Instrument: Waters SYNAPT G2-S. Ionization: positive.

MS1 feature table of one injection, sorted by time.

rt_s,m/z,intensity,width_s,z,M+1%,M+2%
351,762.202,2.2e2,9,-,-,-
351,112.112,2.0e2,11,-,-,-
351,186.994,1.9e2,10,-,-,-
351,537.162,1.8e2,23,-,-,-
351,209.172,1.6e2,35,-,-,-
352,326.377,5.0e2,56,-,-,-
352,150.112,1.8e2,35,-,-,-
352,363.373,1.8e2,6,-,-,-
352,226.105,1.7e2,10,-,-,-
352,357.065,1.5e2,7,-,-,-
353,133.063,3.6e2,11,-,-,-
353,312.361,2.4e2,13,-,-,-
353,763.214,2.4e2,21,-,-,-
353,170.081,2.3e2,10,-,-,-
353,181.169,2.2e2,8,-,-,-
353,315.083,2.2e2,9,-,-,-
353,271.165,1.5e2,10,-,-,-
353,148.086,1.5e2,11,-,-,-
354,402.407,2.6e2,37,-,-,-
354,522.593,2.1e2,17,-,-,-
354,707.126,1.8e2,36,-,-,-
355,530.520,2.0e2,7,-,-,-
355,502.493,1.9e2,44,-,-,-
355,305.155,1.8e2,17,-,-,-
357,194.117,5.0e2,19,-,-,-
357,170.128,3.1e2,11,-,-,-
359,528.509,3.1e2,13,-,-,-
359,835.215,3.0e2,9,-,-,-
359,266.998,2.2e2,8,-,-,-
359,781.137,1.9e2,10,-,-,-
360,782.144,2.7e2,4,-,-,-
361,688.194,4.3e2,20,1,38,-
361,401.215,2.6e2,10,-,-,-
361,460.475,2.5e2,8,-,-,-
361,763.204,1.8e2,7,-,-,-
362,536.162,3.2e2,43,-,-,-
362,356.069,1.9e2,44,-,-,-
364,366.408,2.9e2,9,-,-,-
364,836.245,2.8e2,17,-,-,-
364,376.356,2.3e2,21,-,-,-
